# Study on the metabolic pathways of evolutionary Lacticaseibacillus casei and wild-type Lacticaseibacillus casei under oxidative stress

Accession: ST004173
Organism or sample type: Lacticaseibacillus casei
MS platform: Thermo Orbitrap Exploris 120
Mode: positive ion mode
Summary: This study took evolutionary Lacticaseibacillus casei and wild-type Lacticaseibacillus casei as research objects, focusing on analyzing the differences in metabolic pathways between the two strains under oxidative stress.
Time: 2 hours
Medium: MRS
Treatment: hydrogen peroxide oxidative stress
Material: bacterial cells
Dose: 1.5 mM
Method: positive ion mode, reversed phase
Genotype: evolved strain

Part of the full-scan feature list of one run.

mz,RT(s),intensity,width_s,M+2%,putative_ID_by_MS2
89.507,1,5.5e8,2,3,
89.507,1,6.7e8,1,2,
98.512,1,2.3e8,1,-,
182.985,1,2.0e8,1,10,
110.020,1,1.4e8,1,-,
113.964,1,5.6e7,1,2,
88.509,1,4.5e7,1,96,
287.889,1,4.3e7,1,3,
90.008,1,4.1e7,1,-,
111.020,1,3.8e7,2,-,
77.999,1,3.4e7,1,-,
154.990,1,2.7e7,2,3,
99.512,1,2.7e7,2,-,
159.969,1,1.7e7,1,6,
89.008,1,1.6e7,1,-,
112.018,1,1.6e7,2,-,
89.507,7,8.7e7,1,-,
89.507,15,7.4e7,1,-,
89.507,19,7.4e7,9,-,
110.020,19,1.8e7,11,-,
100.076,25,1.7e7,6,-,
89.507,26,6.7e7,2,5,
98.512,26,2.5e7,4,-,
89.507,27,6.9e7,3,-,
73.532,29,1.8e7,1,-,
82.537,29,4.4e7,1,-,
82.537,30,3.4e8,2,-,
94.045,30,1.9e8,1,-,
125.986,30,1.0e8,1,-,
70.013,30,7.2e7,3,-,
110.009,30,6.6e7,1,-,
82.014,30,3.1e7,1,-,
81.521,31,3.9e8,1,-,
74.033,31,6.6e7,3,-,
123.040,31,3.3e7,3,14,
82.022,31,2.8e7,1,-,
73.532,31,7.2e8,3,-,
81.521,31,5.5e8,1,-,
82.537,31,4.1e8,2,-,
151.035,31,2.7e8,3,15,
94.045,31,2.4e8,2,-,
90.526,31,1.8e8,3,-,
125.986,31,1.7e8,1,1,
74.531,31,1.1e8,1,-,
110.009,31,1.0e8,1,14,
74.032,31,8.9e7,2,-,
70.013,31,7.3e7,2,-,
167.013,31,7.2e7,3,-,
102.034,31,6.7e7,3,-,
89.008,31,6.7e7,2,-,
83.536,31,6.3e7,3,-,
239.966,31,5.6e7,3,13,
83.037,31,5.0e7,3,-,
82.014,31,4.0e7,2,11,
128.019,31,3.8e7,3,16,
265.015,31,3.8e7,3,26,
82.022,31,3.6e7,2,-,
95.044,31,3.5e7,3,-,
241.999,31,3.3e7,3,27,
140.962,31,3.0e7,3,-,
152.036,31,2.7e7,3,8,
98.014,31,2.6e7,3,-,
181.988,31,2.5e7,3,-,
94.545,31,2.4e7,3,-,
84.960,31,2.3e7,3,-,
223.989,31,2.2e7,3,-,
86.096,31,2.0e7,3,-,
147.113,32,6.3e7,1,-,
83.039,32,2.1e7,3,-,
79.018,32,1.9e7,1,-,
130.086,32,2.2e7,1,-,C6H12NO2+
110.009,32,6.2e7,2,-,
204.134,32,1.7e7,3,-,
147.113,32,3.5e8,2,-,
130.086,32,4.9e7,1,-,C6H12NO2+
84.081,32,2.6e7,1,-,
163.108,32,1.7e7,2,-,5-hydroxylysine; C6H14N2O3 [M+H]+
309.166,33,6.2e7,2,2,fructosyl-lysine; C12H24N2O7 [M+H]+
133.097,33,3.1e7,2,-,
156.077,33,3.6e7,3,-,C6H10N3O2+
169.095,34,1.6e7,3,-,
191.077,34,3.5e7,2,-,
207.051,34,2.3e7,2,8,
242.925,35,6.3e7,2,7,
90.977,35,4.1e7,3,-,
226.951,35,4.1e7,2,-,
258.899,35,3.0e7,2,16,
197.101,35,4.5e7,3,-,
219.083,35,3.0e7,3,-,
122.925,35,3.0e7,2,-,
235.057,35,2.8e7,2,8,C6H13KN4NaO2+
213.075,36,3.1e7,3,6,
180.904,36,1.9e7,2,-,
296.066,36,4.6e7,1,7,C8H20NO6P [M+K]+
175.119,36,4.4e8,5,-,
104.107,36,3.2e8,1,-,
280.092,36,3.6e7,1,-,C8H20NO6P [M+Na]+
76.039,36,1.6e7,1,-,
337.172,37,4.3e7,1,-,C12H25N4O7+
91.058,37,1.7e7,1,-,
329.193,37,1.6e7,1,-,
90.055,37,4.8e8,1,-,C3H8NO2+
106.050,37,5.5e7,2,-,C3H7NO3 [M+H]+
203.052,37,4.8e7,1,-,
133.061,37,4.5e7,2,-,
195.088,37,2.8e7,1,-,
364.121,37,1.8e7,1,-,
105.074,37,1.7e7,1,-,
90.055,37,4.3e8,2,1,C3H8NO2+
104.071,37,3.9e8,2,-,
258.110,37,2.5e8,2,1,C8H21NO6P+
87.044,37,8.4e7,2,-,C4H7O2+
86.060,37,6.0e7,2,-,C4H8NO+
234.097,37,5.2e7,2,-,C9H16NO6+
134.045,37,4.7e7,3,-,Aspartic acid; C4H7NO4 [M+H]+
102.055,37,3.4e7,1,-,
176.103,37,1.8e7,2,-,
266.123,37,1.6e8,2,2,C10H20NO7+
120.065,37,1.3e8,2,-,C4H10NO3+
252.108,37,5.4e7,2,2,C9H18NO7+
130.050,37,5.2e7,2,-,
74.060,37,1.7e7,2,-,
162.112,37,1.6e7,2,-,
148.060,38,5.4e8,2,1,
166.053,38,1.6e8,2,4,
84.044,38,2.6e7,2,-,C4H6NO+
342.139,38,7.0e7,3,2,
114.066,38,3.7e7,2,-,
102.055,38,3.3e7,1,-,
74.060,38,1.7e7,2,-,
118.086,38,4.1e8,1,-,
98.984,38,1.4e8,1,-,
310.113,38,6.1e7,3,2,
147.076,38,4.4e7,1,-,C5H11N2O3+
282.118,38,2.9e7,3,3,C10H20NO8+
328.106,38,2.7e7,3,5,C11H22NO8S+
205.082,39,5.5e7,2,-,
129.066,39,2.0e7,2,-,C5H9N2O2+
209.103,39,1.9e7,2,-,C9H13N4O2+
132.077,39,2.0e7,2,15,Creatine; C4H9N3O2 [M+H]+
261.037,39,4.2e7,3,2,
244.129,39,3.4e7,2,-,C10H18N3O4+
130.050,39,2.3e7,2,-,
98.984,39,1.5e8,2,-,
182.048,39,9.5e7,2,5,
214.130,39,6.3e7,2,-,C8H16N5O2+
365.105,39,3.0e7,3,3,
116.071,40,6.0e8,2,-,C5H10NO2+
70.065,40,2.8e7,2,-,
145.108,40,2.1e7,2,-,
200.139,41,2.0e7,2,-,C9H18N3O2+
176.092,41,6.2e7,1,-,C7H13NO4 [M+H]+
258.145,41,4.8e7,2,-,C11H20N3O4+
217.118,41,4.2e7,1,-,C9H17N2O4+
317.146,41,2.6e7,2,8,C12H21N4O6+
267.109,41,2.1e7,2,-,C11H15N4O4+
276.119,41,5.3e7,2,14,
246.181,41,3.9e7,1,-,C11H24N3O3+
203.114,41,3.2e7,1,27,C7H15N4O3+
200.619,41,3.2e7,1,-,
130.602,41,1.6e7,2,-,
104.071,41,5.4e7,1,-,
348.070,41,3.4e7,2,-,
244.093,41,2.3e7,2,-,
324.059,41,1.9e7,1,-,
72.081,42,1.5e8,1,-,
187.108,42,5.6e7,2,-,C8H15N2O3+
218.113,42,3.1e7,2,-,
245.113,42,2.5e7,2,-,
274.187,42,1.9e7,2,-,
242.150,42,1.8e7,1,-,
272.640,42,1.7e7,2,-,
118.086,42,1.1e9,1,-,
270.156,42,4.3e7,2,-,C11H20N5O3+
286.151,42,3.7e7,2,5,
136.062,42,3.1e7,1,-,
228.145,42,2.3e7,2,-,C9H18N5O2+
285.653,42,2.1e7,2,-,
277.656,42,1.8e7,2,-,
173.092,42,7.7e7,2,-,C7H13N2O3+
130.098,42,2.2e7,2,-,
321.172,42,2.0e7,2,-,
343.161,42,2.0e7,2,-,C14H23N4O6+
301.151,42,1.9e7,2,-,C12H21N4O5+
219.098,42,1.8e7,2,-,
384.206,42,1.6e7,2,-,
175.108,42,1.6e7,4,-,C7H15N2O3+
235.119,43,1.1e8,2,-,Cyclo(his-pro); C11H14N4O2 [M+H]+
280.139,43,1.1e8,2,2,C11H22NO7+
202.180,43,9.0e7,2,-,4-Hydroxy-1-(2-hydroxyethyl)-2;2;6;6-tetramethylpiperidine; C11H23NO2 [M+H]+
119.090,43,6.3e7,2,-,
262.129,43,3.0e7,2,-,C11H20NO6+
130.086,43,2.4e7,2,-,C6H12NO2+
72.081,43,3.2e8,2,-,
90.055,45,4.5e7,5,-,
148.060,45,4.1e7,5,-,
258.110,45,1.8e7,4,-,C8H21NO6P+
215.016,47,6.2e7,4,1,
118.086,48,2.3e8,8,-,
89.507,54,1.7e7,8,-,
